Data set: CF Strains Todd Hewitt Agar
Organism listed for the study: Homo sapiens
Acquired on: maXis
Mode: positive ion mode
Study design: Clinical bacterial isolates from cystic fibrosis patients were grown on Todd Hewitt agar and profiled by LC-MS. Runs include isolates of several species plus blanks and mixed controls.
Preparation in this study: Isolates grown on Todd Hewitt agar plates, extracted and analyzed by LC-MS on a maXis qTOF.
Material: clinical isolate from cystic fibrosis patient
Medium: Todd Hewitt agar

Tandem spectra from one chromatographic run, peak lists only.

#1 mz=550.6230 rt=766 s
550.6245|1.00
548.3828|0.07
547.3688|0.06
533.3301|0.07
518.3284|0.06
507.3485|0.07
457.3487|0.09
388.8364|0.07
333.1806|0.08
298.3439|0.10
254.9839|0.07
242.2852|0.08
218.9138|0.06
190.9173|0.06
168.8928|0.07
163.0030|0.07
162.0536|0.08
158.9650|0.12
148.9373|0.08
134.9999|0.07
132.9864|0.06
130.1635|0.07

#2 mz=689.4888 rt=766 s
689.4858|1.00
687.4515|0.17
686.4338|0.26
685.4365|0.15
675.3589|0.16
647.4608|0.14
636.0850|0.12
623.7068|0.13
577.3707|0.21
556.7755|0.12
521.3425|0.13
461.3153|0.13
408.2333|0.12
313.6946|0.13
259.9151|0.13
241.0744|0.12
226.9508|0.22
217.1058|0.14
191.0354|0.17
147.0824|0.12
113.1271|0.11
89.0593|0.15

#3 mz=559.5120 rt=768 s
559.5075|1.00
557.4227|0.24
557.3629|0.29
544.7764|0.16
529.1606|0.16
516.3176|0.31
515.3863|0.20
496.3313|0.19
462.3449|0.20
431.9155|0.18
413.2857|0.20
386.2731|0.18
358.1465|0.22
357.1202|0.22
356.3618|0.15
312.2949|0.16
226.9543|0.22
220.9953|0.15
184.8811|0.16
183.0617|0.21
177.0494|0.18
85.1009|0.19

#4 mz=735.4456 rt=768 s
735.4415|1.00
733.5350|0.52
592.6619|0.19
591.3655|0.19
585.4007|0.20
409.2623|0.20
387.1331|0.21
263.1926|0.21
247.8290|0.24
234.8959|0.20
233.1716|0.20
228.2289|0.18
226.9488|0.44
191.1399|0.19
188.1859|0.21
175.1316|0.19
157.1207|0.19
121.1140|0.22
117.0940|0.21
115.0914|0.20
115.0748|0.21
110.0300|0.18

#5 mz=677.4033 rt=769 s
677.4053|1.00
675.5479|0.28
675.4268|0.14
607.3837|0.22
554.3602|0.13
545.2614|0.13
511.0067|0.15
484.2329|0.13
451.3085|0.13
447.2003|0.12
389.2459|0.13
372.1858|0.13
357.1931|0.14
338.0988|0.13
317.9247|0.12
291.2297|0.26
247.2015|0.17
244.1635|0.13
225.1053|0.14
202.2160|0.15
107.9634|0.12
89.0597|0.15

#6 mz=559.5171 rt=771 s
559.5144|1.00
557.4368|0.17
556.5234|0.12
556.3661|0.15
556.0192|0.13
541.4717|0.15
514.3428|0.12
492.9122|0.13
490.8664|0.14
476.0491|0.15
429.3274|0.14
358.9617|0.14
227.9630|0.13
218.9196|0.15
216.9131|0.14
215.1665|0.13
200.9405|0.17
163.1436|0.16
150.9758|0.13
135.0063|0.13
117.0883|0.15
87.0471|0.18

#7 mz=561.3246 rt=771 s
561.3243|0.89
559.5127|0.73
559.3730|1.00
541.2219|0.14
515.3118|0.15
515.1637|0.16
501.9702|0.12
497.2159|0.13
459.2921|0.15
421.2349|0.13
410.9958|0.13
380.2509|0.12
371.1651|0.15
361.1571|0.15
360.1264|0.12
356.9307|0.12
310.3045|0.13
282.2805|0.15
242.2881|0.13
222.9603|0.12
211.0284|0.14
196.1368|0.13

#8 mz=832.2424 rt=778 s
580.1314|0.11
537.4011|0.14
503.1087|0.12
489.1250|0.14
429.0875|0.16
415.0416|0.14
357.0845|0.16
356.0735|0.25
355.0669|1.00
299.0624|0.17
282.0473|0.11
281.0534|0.18
223.0796|0.11
222.0919|0.13
173.1550|0.11
167.0546|0.21
149.0414|0.13
141.9576|0.12
131.0666|0.11
131.0302|0.14
118.0974|0.11
47.9208|0.10

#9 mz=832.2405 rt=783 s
832.2452|0.18
537.3912|0.32
503.1021|0.16
489.0586|0.16
429.0889|0.13
415.0349|0.17
359.0304|0.17
358.0673|0.16
357.0657|0.30
356.0689|0.50
355.0702|1.00
299.0608|0.50
285.0081|0.15
281.0497|0.44
240.1019|0.23
239.0948|0.47
226.9446|0.15
225.0415|0.17
222.0830|0.19
221.0838|0.37
167.0561|0.22
150.0447|0.20

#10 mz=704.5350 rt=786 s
704.5345|0.19
701.3981|0.15
700.6600|0.09
664.4496|0.13
663.4504|0.55
662.4409|0.09
607.3866|0.92
593.4073|0.09
552.3314|0.16
551.3234|1.00
495.2622|0.31
482.9081|0.10
463.2761|0.11
453.5151|0.09
440.1651|0.09
434.2879|0.18
390.2619|0.09
302.2084|0.12
283.2659|0.09
245.1124|0.10
228.9539|0.10
226.9490|0.17

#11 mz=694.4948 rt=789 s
692.5656|0.14
692.4557|0.12
664.4569|0.54
663.4501|0.17
608.3992|0.15
607.3850|0.59
552.3303|0.17
551.5073|0.11
551.3263|1.00
496.2650|0.14
495.2619|0.51
420.8816|0.14
397.3676|0.11
362.9147|0.11
226.9508|0.27
218.9161|0.17
216.9284|0.23
191.1244|0.11
186.1309|0.11
176.0703|0.12
158.9859|0.11
158.9633|0.31

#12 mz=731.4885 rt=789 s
727.4509|0.05
698.9297|0.05
689.4431|0.06
688.4437|0.30
687.4398|0.86
686.5342|0.07
686.4371|1.00
685.4437|0.13
664.4418|0.05
663.4808|0.04
595.3491|0.04
591.5378|0.06
590.5325|0.04
459.1427|0.05
394.8315|0.05
226.9517|0.11
200.9530|0.05
176.0666|0.04
138.0504|0.05
135.0006|0.07
128.9559|0.05
87.0470|0.06

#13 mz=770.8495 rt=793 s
751.3526|0.09
728.7803|0.08
659.3612|0.08
634.7961|0.12
620.3987|0.08
498.8971|0.08
465.7823|0.09
430.9161|0.25
362.9255|0.35
294.9375|0.14
232.0331|0.09
226.9507|1.00
195.0035|0.16
164.0132|0.10
158.9617|0.18
113.1342|0.08
112.0963|0.08
110.0718|0.08
108.0813|0.09
101.0729|0.10
90.9785|0.10
83.0835|0.08

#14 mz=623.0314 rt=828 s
623.0346|1.00
543.4588|0.39
520.4208|0.37
512.3888|0.46
502.2918|0.43
497.8773|0.44
491.9689|0.36
488.5093|0.47
483.2990|0.34
476.0152|0.36
473.0834|0.43
463.9184|0.37
463.3876|0.44
440.3087|0.53
428.8908|0.37
423.1022|0.34
418.8969|0.41
402.8918|0.34
401.9985|0.43
389.3961|0.47
361.3843|0.41
233.9663|0.39

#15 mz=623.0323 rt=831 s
623.0302|0.75
558.0162|0.52
540.0057|1.00
516.8346|0.37
481.3294|0.47
477.9994|0.43
459.5436|0.46
457.8874|0.33
435.1964|0.49
430.7745|0.40
425.4274|0.35
421.3533|0.38
413.9998|0.41
413.2533|0.54
388.9564|0.38
387.9573|0.37
373.9394|0.35
361.3499|0.36
358.9843|0.38
351.9755|0.37
345.8782|0.35
344.8992|0.42

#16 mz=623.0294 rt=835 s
623.0357|1.00
558.0140|0.93
540.0115|0.86
489.9163|0.57
479.4173|0.78
478.2906|0.89
467.0708|0.68
456.8251|0.54
435.5247|0.74
408.9436|0.72
392.8953|0.63
382.4254|0.60
380.9069|0.77
370.8938|0.68
352.0133|0.64
341.2286|0.53
316.7677|0.61
265.9480|0.65
245.9505|0.55
200.9634|0.59
153.9337|0.72
97.9951|0.86

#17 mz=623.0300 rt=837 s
623.0232|0.66
540.0007|1.00
516.3296|0.43
501.0009|0.38
489.6923|0.32
480.8729|0.34
477.9858|0.41
467.7631|0.32
466.4956|0.40
455.9915|0.48
436.8120|0.31
404.4098|0.35
399.8971|0.32
398.3958|0.33
396.8340|0.35
383.9005|0.52
379.9649|0.48
353.1184|0.36
352.9466|0.36
323.1042|0.30
156.1019|0.34
98.9717|0.39

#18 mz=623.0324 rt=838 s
623.0260|1.00
559.0112|0.34
558.1420|0.30
540.0057|0.56
489.0025|0.36
478.7787|0.38
475.9833|0.45
458.3570|0.43
457.4509|0.30
413.2708|0.39
399.9533|0.37
393.9813|0.36
389.4323|0.33
386.0307|0.33
382.0220|0.32
363.9253|0.31
359.9467|0.34
356.3689|0.46
250.9488|0.31
188.0078|0.35
131.0007|0.36
121.9896|0.35
